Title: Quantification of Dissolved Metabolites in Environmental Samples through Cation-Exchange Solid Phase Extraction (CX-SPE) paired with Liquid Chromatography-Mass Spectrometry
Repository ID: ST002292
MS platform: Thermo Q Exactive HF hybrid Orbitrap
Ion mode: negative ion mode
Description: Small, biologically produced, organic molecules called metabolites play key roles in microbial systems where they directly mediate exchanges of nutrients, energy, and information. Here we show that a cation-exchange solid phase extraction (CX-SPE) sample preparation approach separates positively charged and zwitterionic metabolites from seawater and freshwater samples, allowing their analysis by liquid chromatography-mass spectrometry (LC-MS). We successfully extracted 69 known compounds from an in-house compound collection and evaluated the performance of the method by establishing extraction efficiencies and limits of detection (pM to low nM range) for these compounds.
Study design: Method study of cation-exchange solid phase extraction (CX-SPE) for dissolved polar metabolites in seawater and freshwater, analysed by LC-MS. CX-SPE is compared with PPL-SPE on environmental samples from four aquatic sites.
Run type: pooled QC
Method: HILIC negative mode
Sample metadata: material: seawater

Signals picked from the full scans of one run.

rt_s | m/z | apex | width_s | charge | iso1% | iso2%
867 | 222.968 | 5.5e5 | 12 | 1 | 8 | -
867 | 100.490 | 3.4e5 | 7 | - | - | -
876 | 122.035 | 4.3e5 | 36 | - | - | -
884 | 288.950 | 3.5e5 | 16 | - | - | -
887 | 88.987 | 6.0e6 | 14 | 1 | 2 | 1
893 | 138.970 | 9.9e6 | 8 | 1 | 2 | 4
895 | 79.956 | 1.1e6 | 11 | - | - | -
896 | 62.996 | 4.9e6 | 949 | 1 | 2 | -
896 | 118.941 | 3.5e6 | 14 | - | - | -
896 | 216.910 | 1.7e6 | 15 | - | - | -
896 | 61.001 | 7.0e5 | 16 | - | - | -
896 | 195.927 | 3.4e5 | 8 | - | - | -
897 | 96.959 | 1.3e8 | 10 | 1 | 0 | 5
897 | 194.927 | 2.0e7 | 8 | 1 | 0 | 9
897 | 61.995 | 5.9e6 | 115 | - | - | -
897 | 97.958 | 9.8e5 | 10 | - | - | -
899 | 65.013 | 8.8e5 | 20 | - | - | -
899 | 66.009 | 4.1e5 | 13 | - | - | -
900 | 174.937 | 1.5e6 | 10 | - | - | -
900 | 61.996 | 4.4e5 | 13 | - | - | -
900 | 252.915 | 1.2e6 | 6 | - | - | -
901 | 91.029 | 1.0e6 | 39 | - | - | -
901 | 80.964 | 7.4e5 | 180 | - | - | -
901 | 270.926 | 3.8e5 | 7 | - | - | -
903 | 61.987 | 1.5e6 | 27 | - | - | -
903 | 95.979 | 6.9e5 | 408 | - | - | -
903 | 120.056 | 6.1e5 | 12 | 1 | 9 | -
903 | 158.934 | 3.5e5 | 69 | - | - | -
905 | 96.976 | 5.0e5 | 124 | - | - | -
911 | 216.981 | 6.4e5 | 12 | - | - | -
911 | 154.947 | 5.1e5 | 77 | - | - | -
912 | 172.958 | 1.1e6 | 90 | - | - | -
913 | 105.045 | 5.2e5 | 27 | - | - | -
913 | 122.035 | 4.9e5 | 44 | - | - | -
913 | 118.040 | 4.5e5 | 74 | 1 | 9 | -
913 | 123.056 | 3.4e5 | 103 | - | - | -
918 | 61.987 | 1.5e6 | 8 | - | - | -
925 | 105.045 | 3.9e5 | 17 | - | - | -
936 | 173.009 | 1.2e6 | 10 | 1 | 7 | -
937 | 129.019 | 4.2e5 | 10 | - | - | -
960 | 61.987 | 1.6e6 | 41 | - | - | -
964 | 61.987 | 1.3e6 | 11 | - | - | -
965 | 100.985 | 5.4e5 | 65 | - | - | -
974 | 117.018 | 3.5e5 | 14 | - | - | -
978 | 116.928 | 2.5e6 | 25 | - | - | -
978 | 194.906 | 1.2e6 | 25 | - | - | -
983 | 82.029 | 4.5e5 | 45 | - | - | -
983 | 118.040 | 4.2e5 | 25 | - | - | -
985 | 61.987 | 1.3e6 | 46 | - | - | -
1001 | 135.944 | 5.0e5 | 96 | - | - | -
1015 | 96.976 | 3.6e5 | 31 | - | - | -
1025 | 61.987 | 1.1e6 | 10 | - | - | -
1026 | 131.036 | 5.7e5 | 28 | - | - | -
1026 | 120.056 | 5.4e5 | 29 | 1 | 7 | -
1026 | 122.035 | 5.3e5 | 22 | - | - | -
1026 | 134.035 | 4.9e5 | 22 | 1 | 7 | -
1026 | 66.009 | 3.9e5 | 13 | - | - | -
1027 | 105.045 | 5.0e5 | 28 | - | - | -
1027 | 86.024 | 3.5e5 | 148 | - | - | -
1040 | 122.035 | 3.4e5 | 6 | - | - | -
1050 | 100.985 | 5.1e5 | 58 | - | - | -
1053 | 122.035 | 5.7e5 | 17 | - | - | -
1059 | 61.987 | 1.3e6 | 29 | - | - | -
1073 | 122.035 | 5.9e5 | 37 | 1 | 5 | -
1073 | 120.056 | 5.8e5 | 26 | - | - | -
1095 | 120.056 | 6.4e5 | 18 | - | - | -
1099 | 122.035 | 6.2e5 | 21 | - | - | -
1100 | 61.987 | 1.2e6 | 10 | - | - | -
1108 | 61.987 | 1.2e6 | 7 | - | - | -
1110 | 100.985 | 5.6e5 | 58 | - | - | -
1116 | 61.987 | 1.2e6 | 18 | - | - | -
1124 | 105.045 | 4.5e5 | 13 | - | - | -
1129 | 120.056 | 7.3e5 | 40 | - | - | -
1129 | 134.035 | 6.7e5 | 13 | - | - | -
1129 | 80.964 | 6.1e5 | 28 | - | - | -
1129 | 105.045 | 6.0e5 | 16 | - | - | -
1129 | 118.040 | 5.9e5 | 36 | - | - | -
1129 | 130.040 | 5.6e5 | 50 | - | - | -
1129 | 123.056 | 4.0e5 | 99 | 1 | 10 | -
1135 | 100.985 | 5.6e5 | 32 | - | - | -
1137 | 68.013 | 7.6e5 | 29 | 1 | 4 | -
1144 | 105.045 | 4.8e5 | 6 | - | - | -
1149 | 122.035 | 7.0e5 | 45 | 1 | 7 | 5
1149 | 134.035 | 6.3e5 | 38 | - | - | -
1149 | 81.045 | 5.7e5 | 160 | 1 | 4 | -
1149 | 123.056 | 4.3e5 | 23 | 1 | 6 | -
1151 | 61.987 | 1.3e6 | 39 | - | - | -
1152 | 120.056 | 7.9e5 | 42 | - | - | -
1152 | 131.036 | 7.9e5 | 67 | - | - | -
1152 | 130.040 | 6.4e5 | 36 | - | - | -
1162 | 108.019 | 3.5e5 | 19 | - | - | -
1166 | 100.985 | 5.8e5 | 17 | - | - | -
1167 | 61.001 | 4.7e5 | 142 | - | - | -
1173 | 122.967 | 4.0e5 | 386 | - | - | -
1177 | 61.987 | 1.1e6 | 18 | - | - | -
1182 | 100.985 | 6.0e5 | 93 | - | - | -
1184 | 204.989 | 4.3e5 | 15 | 2 | 17 | -
1189 | 120.056 | 5.2e5 | 9 | - | - | -
1194 | 61.987 | 1.3e6 | 12 | - | - | -
1204 | 120.056 | 5.8e5 | 5 | - | - | -
